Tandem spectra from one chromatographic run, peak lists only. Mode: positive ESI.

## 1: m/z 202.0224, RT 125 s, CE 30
m/z (Th)	intensity
179.0065	100.0
167.1061	62.8
76.8711	19.7
185.8754	18.4
101.1025	17.6

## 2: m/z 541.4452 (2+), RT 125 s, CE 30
m/z (Th)	intensity
214.6096	100.0
302.7896	53.3
89.0600	46.0
671.9485	36.0
584.4948	34.3
178.9656	32.2
214.6257	31.5
94.3547	31.2
129.6432	30.7
203.9462	28.8
95.9884	28.0
137.6084	27.7

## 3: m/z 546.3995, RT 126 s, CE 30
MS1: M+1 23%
m/z (Th)	intensity
184.0733	100.0
365.0926	34.4
78.9988	32.9
457.7667	32.2
161.8584	30.8
133.8848	30.3
90.9090	29.9
230.1125	29.8
71.0861	29.6
334.9792	27.1
63.9515	27.0
75.0684	26.0
90.0199	24.4

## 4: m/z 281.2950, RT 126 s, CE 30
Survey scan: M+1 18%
m/z (Th)	intensity
281.2946	100.0
214.6197	27.3
214.6074	19.5
269.0687	10.4
92.6538	9.7
91.4853	9.6
106.3501	9.5
93.8035	8.9
172.6615	8.9
56.4143	8.5
88.7320	8.4
127.1466	8.3
86.6735	7.8

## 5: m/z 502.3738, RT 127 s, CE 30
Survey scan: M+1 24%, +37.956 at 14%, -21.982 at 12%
m/z (Th)	intensity
302.7869	100.0
87.0287	84.8
65.9206	73.8
172.0460	72.9
321.1425	72.7
100.9300	70.6
406.8764	69.2
93.9406	68.8

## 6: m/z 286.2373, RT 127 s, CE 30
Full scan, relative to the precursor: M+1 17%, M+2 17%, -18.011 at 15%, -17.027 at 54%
m/z (Th)	intensity
200.1733	100.0
111.0145	98.4
200.7628	86.6
58.0754	85.4
258.8699	84.6
74.0969	84.1
88.0003	81.8
62.0066	80.9
100.9032	80.4

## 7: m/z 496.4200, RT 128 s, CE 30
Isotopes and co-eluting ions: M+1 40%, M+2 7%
m/z (Th)	intensity
89.0600	100.0
133.0857	74.3
159.8034	41.3
401.6794	40.4
440.3902	39.3
302.7967	37.3
321.2065	36.1
381.2220	36.0
362.7148	34.1
237.9139	34.0
302.7793	31.3

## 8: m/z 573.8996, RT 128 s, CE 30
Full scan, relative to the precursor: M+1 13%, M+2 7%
m/z (Th)	intensity
214.8078	100.0
214.8189	99.4
61.9869	55.0
516.0869	53.5
223.1837	50.6
117.1198	50.4
318.1474	50.0
106.0863	49.8
401.3209	49.0

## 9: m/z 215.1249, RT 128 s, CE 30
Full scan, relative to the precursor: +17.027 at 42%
m/z (Th)	intensity
215.1251	100.0
175.1086	11.1
179.0185	10.5
61.9564	10.2
71.0169	9.5

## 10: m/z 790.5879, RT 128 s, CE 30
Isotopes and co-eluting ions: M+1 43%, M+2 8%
m/z (Th)	intensity
89.0601	100.0
133.0854	50.0
406.9211	48.8
302.7851	48.0
406.4612	44.6
506.0942	43.0
660.5961	42.7
157.8786	41.8
112.1534	39.1
204.7650	38.5

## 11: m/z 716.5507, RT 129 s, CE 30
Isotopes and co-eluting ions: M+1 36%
m/z (Th)	intensity
89.0600	100.0
302.7954	68.5
133.0854	42.5
290.1205	34.5
141.1748	31.9
145.9514	30.0
250.7803	28.9
100.0307	27.8
211.9538	27.8
125.0439	26.6

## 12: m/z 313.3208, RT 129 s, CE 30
m/z (Th)	intensity
302.7888	100.0
313.3210	83.2
142.1590	81.8
135.0976	42.7
178.0079	37.2
264.9524	33.7
135.1032	32.2
71.9940	30.3

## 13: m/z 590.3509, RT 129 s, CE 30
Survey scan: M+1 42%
m/z (Th)	intensity
302.7886	100.0
119.0855	78.7
57.9887	74.4
88.1254	65.0
84.1017	56.8
243.1654	56.7
452.1342	55.8
404.0750	55.7
211.8905	55.1
330.8257	55.0
130.1322	53.6
204.0102	53.0
67.0102	50.6

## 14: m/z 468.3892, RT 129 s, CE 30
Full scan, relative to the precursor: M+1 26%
m/z (Th)	intensity
89.0600	100.0
133.0853	92.1
139.8244	58.8
159.7965	54.0

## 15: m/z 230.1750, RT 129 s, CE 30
m/z (Th)	intensity
230.1753	100.0
195.1374	34.1
61.9907	31.2
58.0224	20.7
103.8934	20.3

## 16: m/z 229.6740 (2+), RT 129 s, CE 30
m/z (Th)	intensity
229.6739	100.0
214.6102	24.4
313.9279	9.4
375.6999	9.4
449.1024	9.0
195.1378	8.8
88.1722	8.6
185.1541	8.5
302.7913	8.3
66.2267	7.7
352.9027	7.3
165.5278	7.1
80.5999	6.9
142.6406	6.6

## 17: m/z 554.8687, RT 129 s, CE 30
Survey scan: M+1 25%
m/z (Th)	intensity
214.1155	100.0
195.7945	36.7
497.5993	32.0
61.9937	31.1
447.8687	31.1
214.1049	30.2
432.6623	28.3
102.0101	27.6
197.8206	23.6

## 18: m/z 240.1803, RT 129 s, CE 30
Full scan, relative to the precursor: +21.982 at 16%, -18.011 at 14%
m/z (Th)	intensity
195.1221	100.0
73.0289	79.3
89.0600	76.0
62.0499	38.3
141.9512	31.4
196.1089	31.3
133.0855	30.7
125.1125	27.6
212.0481	27.6
211.8307	27.2
70.9948	25.5

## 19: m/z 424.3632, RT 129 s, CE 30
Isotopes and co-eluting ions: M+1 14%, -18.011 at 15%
m/z (Th)	intensity
213.2668	100.0
302.7947	75.9
101.9079	49.9
142.0340	44.9
161.1980	43.1
61.9454	41.9

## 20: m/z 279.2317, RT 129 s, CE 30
m/z (Th)	intensity
149.0231	100.0
172.9270	58.1
251.2253	50.7
112.0859	46.0
85.0252	44.0
54.8991	40.6

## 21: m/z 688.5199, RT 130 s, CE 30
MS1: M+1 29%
m/z (Th)	intensity
302.7912	100.0
353.0613	78.5
65.0093	71.2
241.0070	68.0
315.0742	67.6
93.9532	66.5

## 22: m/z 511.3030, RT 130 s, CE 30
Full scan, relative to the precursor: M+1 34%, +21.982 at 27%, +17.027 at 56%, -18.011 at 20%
m/z (Th)	intensity
214.2680	100.0
341.9401	27.8
302.7898	27.2
160.1875	24.7
208.2246	22.0

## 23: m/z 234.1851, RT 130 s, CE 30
m/z (Th)	intensity
234.1852	100.0
73.0290	14.6
216.1382	9.6
211.9491	9.6
189.1005	9.5
144.0547	8.6
82.8748	8.6
73.9956	8.3

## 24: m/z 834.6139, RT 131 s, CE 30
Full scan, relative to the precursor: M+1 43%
m/z (Th)	intensity
302.7881	100.0
213.8598	82.2
213.8484	81.2
787.4393	50.3
133.0856	47.9
89.0601	42.5
421.9497	35.8
456.3607	34.4
725.6239	33.4
69.0462	30.4
195.2396	29.4

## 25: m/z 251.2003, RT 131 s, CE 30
m/z (Th)	intensity
59.0498	100.0
205.8242	49.6
227.9079	38.7
61.9856	37.3
87.9454	33.0
129.1251	32.0
151.1577	30.8
234.1819	30.6
242.2760	29.9
92.0131	29.8
120.1628	27.8

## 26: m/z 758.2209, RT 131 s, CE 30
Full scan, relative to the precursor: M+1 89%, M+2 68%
m/z (Th)	intensity
302.7950	100.0
502.9059	37.9
632.1699	37.6
454.4804	37.2
310.2105	34.6
213.0881	34.3
234.0954	33.1
371.1501	32.3
101.8845	31.6
99.9137	31.4
90.9776	31.3

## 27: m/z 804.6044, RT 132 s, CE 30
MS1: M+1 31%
m/z (Th)	intensity
210.9573	100.0
302.7898	26.2
611.5930	10.5
557.1998	10.2
461.9944	9.9
67.0719	9.5
159.8183	9.3
412.0139	9.0
509.7259	9.0
66.9396	7.3

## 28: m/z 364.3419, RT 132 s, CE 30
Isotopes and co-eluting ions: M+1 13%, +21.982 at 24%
m/z (Th)	intensity
302.7863	100.0
302.8055	43.5
165.8892	26.6
165.0415	25.5
192.1523	25.3
285.9138	24.1
171.7855	24.0
124.8392	20.9
51.9101	20.9

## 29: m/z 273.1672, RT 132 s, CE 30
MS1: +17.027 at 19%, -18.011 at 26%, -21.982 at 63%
m/z (Th)	intensity
273.1675	100.0
255.1729	23.2
135.0797	20.3
137.8336	19.4
58.9749	17.2
74.0267	15.3
140.8906	14.9

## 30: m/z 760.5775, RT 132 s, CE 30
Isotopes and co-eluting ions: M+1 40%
m/z (Th)	intensity
302.7893	100.0
89.0600	87.6
133.0856	85.5
515.9427	62.3
608.1802	56.8
554.4631	52.9
352.3009	52.1
605.2471	52.0
63.0870	50.3
285.2859	46.4
236.9439	45.2
302.2700	44.8
298.7278	44.7
462.8231	44.2

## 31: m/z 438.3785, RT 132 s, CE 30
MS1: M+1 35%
m/z (Th)	intensity
215.1035	100.0
89.0600	81.6
133.0858	69.4
84.0333	37.1
280.9738	36.4
114.9652	35.2
254.9661	34.6

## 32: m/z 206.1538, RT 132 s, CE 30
m/z (Th)	intensity
206.1537	100.0
188.1065	7.8
183.0379	6.4
61.9852	5.4
67.9245	5.0
90.1129	4.7

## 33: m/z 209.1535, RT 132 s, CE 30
m/z (Th)	intensity
209.1539	100.0
84.9602	75.5
141.0327	35.8
60.0071	34.7

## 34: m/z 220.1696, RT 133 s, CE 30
m/z (Th)	intensity
220.1692	100.0
213.9250	18.4
213.9133	17.5
147.1008	8.6
159.1648	7.5
52.9425	7.4
66.9570	7.3

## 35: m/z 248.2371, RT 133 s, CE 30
m/z (Th)	intensity
210.9153	100.0
248.2366	73.9
237.7664	9.8
167.9092	9.3
131.1745	7.5

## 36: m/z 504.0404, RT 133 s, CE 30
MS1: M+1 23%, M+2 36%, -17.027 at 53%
m/z (Th)	intensity
213.1788	100.0
302.7951	27.4
290.1110	19.0
219.1340	18.3
170.1435	16.9
184.0654	16.2
279.2022	16.2
372.1717	16.1
52.0195	15.8
184.1304	15.2
63.0731	14.2

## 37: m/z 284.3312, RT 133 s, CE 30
m/z (Th)	intensity
284.3305	100.0
64.0683	18.2
97.9922	17.3
209.9613	16.1
61.9849	15.2
162.1082	14.9
54.0449	14.6
132.1438	13.9

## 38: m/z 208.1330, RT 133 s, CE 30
m/z (Th)	intensity
84.9601	100.0
125.9863	41.9
143.9967	35.5
208.1329	18.2
167.0126	14.7
102.9704	12.0
186.0439	3.8
190.1223	3.8
162.0073	3.4
106.0825	3.3
61.9863	3.2
110.8813	3.1

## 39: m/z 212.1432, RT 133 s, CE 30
m/z (Th)	intensity
212.1433	100.0
89.0600	32.7
195.1225	28.9
133.0857	18.0
201.8486	11.8
204.9124	9.2

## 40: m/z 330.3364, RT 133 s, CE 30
m/z (Th)	intensity
330.3361	100.0
302.7872	43.3
90.9769	17.1
294.3477	16.6
123.8869	15.6
188.1508	14.9
107.8931	12.6
66.0958	11.7

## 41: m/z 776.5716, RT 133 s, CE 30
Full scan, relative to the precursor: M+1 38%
m/z (Th)	intensity
302.7824	100.0
89.0600	58.5
691.2843	47.5
702.1957	47.4
419.6784	46.9
604.8016	46.6
133.0859	43.2
642.4662	43.0
246.3061	42.4
533.0671	41.4
413.8062	39.8
486.5154	39.7
87.1197	38.0
529.2297	37.9

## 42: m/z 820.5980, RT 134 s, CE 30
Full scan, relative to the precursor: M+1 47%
m/z (Th)	intensity
302.7943	100.0
89.0599	94.1
390.0741	72.4
784.4324	72.2
284.1949	70.4
443.3344	67.7
330.0479	64.2

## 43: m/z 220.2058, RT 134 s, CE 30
m/z (Th)	intensity
220.2058	100.0
162.8257	6.8
70.0908	6.7

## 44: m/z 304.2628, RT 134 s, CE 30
m/z (Th)	intensity
304.2625	100.0
113.0599	38.1
118.8986	27.0
180.0052	25.0
254.1371	23.5
71.9436	23.5
187.1902	23.1
88.9862	22.2
240.8936	21.5
141.8501	21.2

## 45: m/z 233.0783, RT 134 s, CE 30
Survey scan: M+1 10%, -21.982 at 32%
m/z (Th)	intensity
188.9676	100.0
147.8642	93.9
148.0691	88.3
170.9641	86.0

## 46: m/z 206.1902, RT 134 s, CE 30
m/z (Th)	intensity
206.1901	100.0
62.0809	12.3
188.1068	10.4
160.0963	9.0
60.0236	8.4
75.9530	6.5

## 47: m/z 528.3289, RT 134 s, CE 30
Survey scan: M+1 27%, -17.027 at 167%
m/z (Th)	intensity
302.7888	100.0
498.7619	72.2
289.9335	70.8
70.9526	66.7
112.0156	59.5
58.0122	57.3
316.6933	57.2
122.0531	57.1
122.0479	55.6
93.0360	52.2

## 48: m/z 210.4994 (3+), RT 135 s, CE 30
m/z (Th)	intensity
214.6092	100.0
214.6211	52.5
302.7914	50.8
87.0444	43.7
409.3651	41.8
98.8278	41.3
403.2932	40.2
176.8477	39.7
355.6778	39.0
486.6945	38.6
70.2753	38.2
519.7314	37.9
107.0703	36.7
188.3169	35.2

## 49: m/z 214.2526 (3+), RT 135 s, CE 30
m/z (Th)	intensity
214.2524	100.0
191.0237	78.9
183.4386	14.8
425.7699	14.0
73.0362	13.3
224.2016	13.3
449.0010	13.1
500.3197	12.5
307.0559	12.5
188.9010	12.5
139.4096	12.3
198.5134	12.3
125.5159	12.0
76.2144	11.7

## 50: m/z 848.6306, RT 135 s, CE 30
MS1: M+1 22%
m/z (Th)	intensity
214.8404	100.0
214.8521	69.1
302.7899	60.0
89.0599	53.9
731.7083	52.7
401.3478	50.5
292.9204	44.8
395.0370	43.3
184.1860	42.9
522.3234	42.7
436.6866	42.3
188.0283	40.8
201.9700	35.8

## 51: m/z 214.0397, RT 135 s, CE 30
m/z (Th)	intensity
191.0235	100.0
122.9414	19.0
85.9763	18.5
211.0696	18.5
125.0042	17.0

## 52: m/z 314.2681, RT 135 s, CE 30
m/z (Th)	intensity
176.7999	100.0
147.1227	96.7
213.9949	96.5
279.7296	92.7
267.9108	87.0
195.0902	74.2
65.0908	73.0

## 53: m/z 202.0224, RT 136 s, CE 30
m/z (Th)	intensity
179.0062	100.0
167.1063	51.3
202.0224	41.8
149.0958	35.4
167.0700	18.2
72.8913	17.3
183.0057	17.1

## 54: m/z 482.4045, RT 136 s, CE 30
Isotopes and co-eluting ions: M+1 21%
m/z (Th)	intensity
89.0601	100.0
133.0858	38.3
159.8160	15.8
104.1071	15.2

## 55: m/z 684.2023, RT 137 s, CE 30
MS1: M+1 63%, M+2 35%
m/z (Th)	intensity
215.2358	100.0
61.9827	41.6
159.8012	37.1
263.7113	35.0
472.5016	33.9
543.6149	33.1
215.2459	32.5
489.7704	32.5
441.8764	29.9
167.1492	29.6

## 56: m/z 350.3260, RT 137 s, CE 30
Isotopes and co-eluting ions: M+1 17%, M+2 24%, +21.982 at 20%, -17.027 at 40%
m/z (Th)	intensity
302.7952	100.0
210.7592	77.1
182.2214	42.5
266.9344	41.0
147.1577	40.7
83.0931	39.7
261.7724	38.5
273.3142	37.7
158.8998	37.7
287.0141	37.1
179.9727	35.4

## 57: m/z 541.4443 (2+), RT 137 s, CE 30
m/z (Th)	intensity
214.6102	100.0
302.7950	89.9
133.0859	85.9
214.6220	76.0
214.6289	51.2
308.7404	50.5
92.8158	46.3
82.9530	44.5
78.0443	44.3

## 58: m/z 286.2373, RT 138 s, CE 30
m/z (Th)	intensity
214.6188	100.0
121.0021	32.2
144.8529	31.6
80.2299	31.1
80.5249	30.1
235.3735	29.4
106.3597	27.6
64.8673	27.5
99.3255	27.4
215.7325	27.2
100.8227	26.7
68.0419	26.3
50.4555	25.3
256.5605	25.2

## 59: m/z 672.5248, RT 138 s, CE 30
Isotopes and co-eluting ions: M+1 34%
m/z (Th)	intensity
210.9580	100.0
133.0857	39.2
89.0601	35.8
302.7849	22.8
210.9700	17.1
62.0711	13.3
81.0654	12.5
302.8026	12.0
550.7808	10.4
453.7846	10.2
589.1274	9.7
133.1552	9.7
197.2408	9.6

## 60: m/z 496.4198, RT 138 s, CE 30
m/z (Th)	intensity
184.0730	100.0
210.8797	14.1
210.8664	4.3
133.0856	3.3
86.0966	3.1

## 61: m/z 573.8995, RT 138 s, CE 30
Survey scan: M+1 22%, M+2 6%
m/z (Th)	intensity
154.1129	100.0
333.2207	90.8
350.0650	87.6
161.7972	86.4
103.0363	84.6
76.1024	83.2
375.8214	83.0
136.1026	81.0
250.2375	76.5

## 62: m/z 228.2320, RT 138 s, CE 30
m/z (Th)	intensity
228.2318	100.0
213.1879	33.7
84.9600	10.9
149.0593	10.8
62.0080	8.2
186.9812	8.2
175.1480	7.5
111.0386	7.5
81.9481	6.9

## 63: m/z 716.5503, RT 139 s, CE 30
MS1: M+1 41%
m/z (Th)	intensity
89.0601	100.0
133.0856	91.5
302.7894	87.2
506.2391	53.0
538.8885	52.4
251.9739	48.2
299.8610	46.2
62.9482	44.2

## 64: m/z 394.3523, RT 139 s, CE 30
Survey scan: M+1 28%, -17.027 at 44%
m/z (Th)	intensity
302.7920	100.0
317.6690	95.7
274.2516	92.6
180.2306	91.6
274.9349	86.6
133.0859	84.3
81.8988	84.0
121.0218	81.2
333.7418	78.4
64.0939	76.1
82.8659	75.7

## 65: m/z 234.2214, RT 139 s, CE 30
m/z (Th)	intensity
234.2214	100.0
214.8171	29.7
214.8050	28.4
58.0829	14.3
119.1600	13.6

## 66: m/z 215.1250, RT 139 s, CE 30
m/z (Th)	intensity
215.1256	100.0
128.9567	15.9
119.0010	14.9
83.1012	14.5
87.0559	14.3

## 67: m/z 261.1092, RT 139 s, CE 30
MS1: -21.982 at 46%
m/z (Th)	intensity
74.0968	100.0
234.0873	56.2
55.9170	54.0
261.1122	51.9
156.1498	50.4

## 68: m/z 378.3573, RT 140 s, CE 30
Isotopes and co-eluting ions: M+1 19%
m/z (Th)	intensity
343.3070	100.0
131.9324	90.2
61.9914	86.7
75.1010	85.7
203.1515	81.7
159.9242	74.4
143.9499	72.4
181.8300	70.3

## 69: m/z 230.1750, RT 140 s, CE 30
m/z (Th)	intensity
230.1757	100.0
195.1381	61.4
151.1544	29.9
138.9963	28.3
109.9728	26.5
101.0027	25.6
130.0675	25.1
117.0286	24.7
177.9306	24.3
155.9758	24.0
54.9730	22.0
59.9175	21.6
209.9453	21.0
56.0494	20.8

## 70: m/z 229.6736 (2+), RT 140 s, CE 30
m/z (Th)	intensity
229.6738	100.0
214.6201	20.3
214.6071	13.9
101.7828	7.7
155.7416	7.6
187.3394	7.6
285.1604	7.2
159.7408	7.0
207.0382	6.9
56.9316	6.7
169.0113	6.5
448.5219	6.4
211.5031	6.4
405.9047	6.4

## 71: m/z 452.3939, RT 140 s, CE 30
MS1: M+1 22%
m/z (Th)	intensity
133.0857	100.0
89.0599	78.0
185.1931	56.7
79.8900	55.8
408.7195	53.4
411.0012	52.4
229.1453	46.6
250.1699	45.2
215.2043	44.6
195.0520	44.2

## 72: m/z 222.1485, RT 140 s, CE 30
m/z (Th)	intensity
222.1483	100.0
214.9121	38.1
214.9004	36.6
61.9853	31.0
67.9971	27.1
213.1072	26.2
102.9774	25.7
137.9157	23.8
129.0465	22.5
212.8440	22.1
102.0525	22.0
142.0907	20.2

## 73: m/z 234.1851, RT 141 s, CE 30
m/z (Th)	intensity
234.1848	100.0
62.0859	10.9
94.9672	7.2

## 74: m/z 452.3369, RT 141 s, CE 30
m/z (Th)	intensity
214.7880	100.0
89.0600	94.7
214.7758	89.5
302.7907	58.8
133.0856	56.7
396.2860	45.6
70.9273	43.3
58.0578	40.5
81.0410	38.8
219.7950	38.5
149.0227	38.3
87.0668	36.6

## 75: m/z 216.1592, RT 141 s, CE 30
m/z (Th)	intensity
193.0220	100.0
199.0975	52.6
103.8867	34.2
55.9489	33.3
70.9148	33.1

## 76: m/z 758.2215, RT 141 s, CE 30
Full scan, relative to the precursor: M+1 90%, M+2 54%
m/z (Th)	intensity
210.7971	100.0
210.7857	47.5
302.7844	31.5
210.8069	17.9
62.0798	17.1
182.9019	14.6
540.6594	13.5
254.9732	13.4
496.8398	12.9

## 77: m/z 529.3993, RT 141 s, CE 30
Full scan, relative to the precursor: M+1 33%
m/z (Th)	intensity
210.8275	100.0
184.0732	51.7
302.7861	20.0
202.1686	11.5
302.8026	10.9
62.0791	10.2
86.0966	9.9
226.2222	8.9
199.9128	8.8
187.8684	8.8
206.0413	8.2
219.0656	8.2
71.0179	8.1
57.0239	7.5

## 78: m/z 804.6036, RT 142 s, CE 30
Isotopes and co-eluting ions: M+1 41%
m/z (Th)	intensity
89.0600	100.0
739.7955	81.8
581.8364	79.5
302.7898	76.4
350.4268	74.3
577.2899	72.3
175.9267	71.3
532.9469	69.2
290.7566	68.5
460.8477	67.5
115.1150	63.8

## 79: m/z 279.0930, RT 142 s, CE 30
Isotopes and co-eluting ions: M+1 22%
m/z (Th)	intensity
279.0928	100.0
211.1339	49.0
211.1218	10.3
62.0626	8.1
149.0229	7.8
56.9659	7.1

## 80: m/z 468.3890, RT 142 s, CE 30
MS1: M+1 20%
m/z (Th)	intensity
212.1362	100.0
212.1248	26.3
302.7864	21.3
318.7910	15.3
305.2397	14.9
197.7852	14.8
256.8536	14.3
348.1655	14.2
115.9245	14.1
400.7000	13.6
260.1901	13.4
213.8394	13.3
230.7361	13.0

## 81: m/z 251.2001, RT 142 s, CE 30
m/z (Th)	intensity
214.6219	100.0
59.0497	77.4
214.6092	74.5
58.7863	41.2
106.3402	39.9
60.3442	39.7
130.3894	39.4
185.8919	36.5
56.7918	35.3
59.1443	34.2

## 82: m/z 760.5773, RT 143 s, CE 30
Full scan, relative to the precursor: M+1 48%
m/z (Th)	intensity
89.0600	100.0
133.0855	79.0
126.9441	47.0
302.7983	46.2
53.0654	45.6
622.0117	45.4
753.7198	43.8
430.7683	42.0
646.8691	40.6
175.0073	40.0
755.5750	39.8
450.2373	39.5
581.7364	37.5

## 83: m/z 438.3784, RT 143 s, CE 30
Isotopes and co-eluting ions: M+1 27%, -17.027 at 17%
m/z (Th)	intensity
89.0601	100.0
215.0974	61.2
133.0857	48.4
302.7969	34.4
286.2424	30.6
191.9102	30.5
87.1114	30.0
177.1110	30.0
60.9985	28.8
98.9184	28.0

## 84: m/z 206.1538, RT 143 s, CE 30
m/z (Th)	intensity
206.1536	100.0
188.1064	11.9
173.0047	5.8
151.0877	5.6
51.0491	5.5
133.9379	5.1

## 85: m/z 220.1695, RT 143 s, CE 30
m/z (Th)	intensity
220.1690	100.0
215.0024	32.8
124.1017	8.7
202.1592	8.6
202.1214	7.2
62.9663	7.1
104.8631	7.1
117.0285	7.0

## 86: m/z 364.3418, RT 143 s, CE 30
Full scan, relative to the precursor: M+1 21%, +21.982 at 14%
m/z (Th)	intensity
62.0742	100.0
251.0466	86.9
137.0015	86.0
52.0698	84.0

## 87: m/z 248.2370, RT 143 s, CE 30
m/z (Th)	intensity
248.2370	100.0
213.8571	49.0
200.2349	11.7

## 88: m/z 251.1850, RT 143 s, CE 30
m/z (Th)	intensity
210.9157	100.0
59.0498	19.5
62.0724	12.7
52.0191	11.3
72.0990	11.1
227.9082	11.1
91.0783	9.8
50.9945	9.0

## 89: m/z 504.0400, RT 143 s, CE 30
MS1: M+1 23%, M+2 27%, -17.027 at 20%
m/z (Th)	intensity
385.1454	100.0
101.0636	97.4
114.9034	96.5
53.0643	76.0

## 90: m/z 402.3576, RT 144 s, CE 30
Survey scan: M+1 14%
m/z (Th)	intensity
283.2626	100.0
302.7945	27.4
398.3426	17.6
70.0086	14.9

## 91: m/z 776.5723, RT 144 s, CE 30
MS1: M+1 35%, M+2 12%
m/z (Th)	intensity
89.0600	100.0
350.7581	41.9
735.6766	41.4
283.7610	40.0
148.9212	38.8
89.9909	35.6
416.0614	33.3

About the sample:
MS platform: Thermo Q Exactive HF-X Orbitrap
Study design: Hep3B liver cells expressing wild type or I148M mutant PNPLA3 were grown with or without oleic acid to study effects on the cellular lipidome. The design crosses genotype with oleic acid supplementation, with three biological replicates and technical injections each.
Preparation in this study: Cells treated 24 h, MTBE/methanol lipid extraction with SPLASH LIPIDOMIX internal standard; reversed phase C30 LC, Q Exactive HF-X, polarity switching, MS 200-1400 m/z.
Sample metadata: method: data-dependent MS2, positive mode; run type: pooled QC; material: Hep3B Cells; chromatography: Reversed phase; Thermo Accucore C30 (150 x 2.1mm,2.6um)
Data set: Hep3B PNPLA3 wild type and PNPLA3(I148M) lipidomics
